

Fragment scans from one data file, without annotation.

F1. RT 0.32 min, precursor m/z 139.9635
70.9419:100
74.0965:77
88.9525:53
111.9684:82
116.9721:57

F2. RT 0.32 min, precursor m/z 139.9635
70.9419:100
111.9685:88
116.9720:76

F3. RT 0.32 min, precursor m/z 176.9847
72.9372:68
90.9477:81
130.9789:76
132.9947:78
148.9770:36
148.9898:100
151.0054:65
176.9846:68

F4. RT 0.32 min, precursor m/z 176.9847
72.9372:62
90.9477:76
130.9789:67
132.9948:80
148.9900:100
151.0054:63
176.9837:88

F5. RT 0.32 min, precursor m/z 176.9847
72.9372:63
90.9478:77
130.9794:64
132.9948:81
148.9901:100
151.0054:61
176.9841:79

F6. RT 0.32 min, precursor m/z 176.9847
90.9478:86
128.9510:91
148.9903:100
176.9840:100

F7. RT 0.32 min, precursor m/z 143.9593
57.9351:7
58.9430:11
75.9454:8
102.9564:6
114.9564:28
115.9641:17
116.9721:100
117.9799:9
132.9670:20
133.9747:6

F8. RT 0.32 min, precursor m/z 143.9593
114.9564:28
115.9641:18
116.9721:100
132.9670:20

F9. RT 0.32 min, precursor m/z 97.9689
55.9347:19
56.9425:90
72.9373:100
90.9479:31

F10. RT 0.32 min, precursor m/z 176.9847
72.9373:59
90.9478:81
130.9793:67
132.9948:73
148.9771:34
148.9901:100
149.0117:52
151.0054:62
176.9848:64

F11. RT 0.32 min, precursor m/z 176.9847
72.9372:63
90.9478:82
130.9794:71
132.9949:80
148.9901:100
151.0054:66
176.9838:87

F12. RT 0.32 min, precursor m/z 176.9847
72.9372:58
90.9477:72
130.9789:66
132.9947:79
148.9896:100
151.0054:57
176.9842:81

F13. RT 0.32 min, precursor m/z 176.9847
90.9478:93
148.9897:100
176.9835:97

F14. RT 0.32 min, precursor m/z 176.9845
148.9897:100

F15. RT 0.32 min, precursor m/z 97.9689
97.9688:100

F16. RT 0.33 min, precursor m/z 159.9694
56.9425:12
72.9372:81
88.9321:7
89.9400:4
90.9478:45
99.9482:6
106.9427:7
107.9505:6
108.9584:8
113.9638:100
124.9534:5
125.9611:6
130.9666:10
131.9744:43
141.9588:18
148.9772:16
159.9693:20

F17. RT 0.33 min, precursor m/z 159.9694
56.9425:12
72.9372:85
88.9322:9
90.9478:40
113.9638:100
130.9666:9
131.9744:41
141.9588:16
148.9772:14
159.9693:17

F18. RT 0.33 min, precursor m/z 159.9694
56.9425:11
72.9372:83
88.9321:7
89.9400:4
90.9478:43
99.9482:6
106.9427:8
107.9505:6
108.9584:8
113.9639:100
124.9534:4
125.9612:6
130.9667:10
131.9745:43
141.9589:19
148.9773:15
159.9694:20

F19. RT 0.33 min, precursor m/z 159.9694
56.9425:10
72.9372:77
88.9321:6
90.9478:43
106.9426:7
108.9584:8
113.9638:100
125.9611:7
130.9667:10
131.9744:44
141.9588:19
148.9772:15
159.9694:20

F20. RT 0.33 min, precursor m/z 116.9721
97.9689:15
111.9685:6
113.9639:100
116.9721:29

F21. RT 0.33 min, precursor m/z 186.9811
84.0809:4
84.9598:20
89.9400:3
90.9478:6
97.9689:5
98.9615:4
102.9704:3
113.9638:34
114.9564:3
116.9720:9
118.9675:4
122.0194:4
125.9864:10
128.9509:6
130.9666:8
131.9744:3
139.9635:6
140.9619:6
141.9588:100
142.9621:3
143.9592:9
145.9546:4
148.9772:4
158.9616:9
159.9694:37
161.9697:7
176.9847:9
182.9854:26
184.9857:12
186.9812:5

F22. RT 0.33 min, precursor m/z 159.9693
56.9425:11
72.9372:71
88.9321:6
89.9399:3
90.9477:39
99.9480:5
106.9426:6
107.9504:5
108.9583:8
113.9637:100
124.9532:4
125.9610:6
130.9665:8
131.9743:46
141.9587:16
148.9771:13
159.9693:17

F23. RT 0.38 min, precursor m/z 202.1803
62.0602:12
102.0914:32
178.9595:3
202.1803:100

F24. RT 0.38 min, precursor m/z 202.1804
62.0602:14
102.0914:35
202.1803:100

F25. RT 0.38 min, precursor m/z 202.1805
62.0603:11
102.0915:30
178.9595:2
202.1805:100

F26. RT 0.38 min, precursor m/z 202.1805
62.0603:30
102.0915:76
202.1805:100

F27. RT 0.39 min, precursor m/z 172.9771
55.9346:35
71.9293:13
72.9371:17
88.9684:19
90.9033:15
90.9477:16
105.9347:45
113.9637:13
123.9454:45
128.9508:100
131.9298:18
146.9614:84
149.9404:52
149.9607:14

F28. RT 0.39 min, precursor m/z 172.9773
55.9347:34
71.9294:15
72.9372:17
88.9686:18
90.9478:15
105.9349:48
113.9639:12
123.9456:47
128.9510:100
146.9616:87
149.9614:13

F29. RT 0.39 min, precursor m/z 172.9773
55.9347:36
71.9294:15
72.9372:18
88.9685:19
90.9478:16
105.9349:47
113.9638:14
123.9455:45
128.9509:100
146.9615:88
149.9406:23
149.9613:14

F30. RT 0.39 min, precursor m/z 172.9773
128.9509:100
146.9615:83

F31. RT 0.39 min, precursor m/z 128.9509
55.9347:90
70.9580:10
88.9685:20
115.0147:28
128.9509:100

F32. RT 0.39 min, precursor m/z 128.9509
55.9347:100
88.9685:20
128.9509:97

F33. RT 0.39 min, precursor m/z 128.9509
55.9347:86
128.9509:100

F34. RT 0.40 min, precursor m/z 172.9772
55.9346:32
71.9293:15
72.9371:19
88.9684:18
90.9477:15
105.9348:45
113.9637:11
123.9454:45
128.9507:100
146.9614:85
149.9405:18
149.9612:14

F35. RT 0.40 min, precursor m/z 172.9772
55.9347:37
71.9294:14
72.9372:18
88.9685:19
90.9478:15
105.9349:47
123.9455:46
128.9509:100
146.9615:89

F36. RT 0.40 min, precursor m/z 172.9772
128.9509:100
146.9615:81

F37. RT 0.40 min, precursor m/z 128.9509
84.9598:100
128.9509:46

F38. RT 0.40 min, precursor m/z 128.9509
55.9347:91
88.9685:22
115.0146:28
128.9508:100

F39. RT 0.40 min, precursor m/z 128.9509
55.9347:91
128.9509:100

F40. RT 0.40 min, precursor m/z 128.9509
128.9508:100
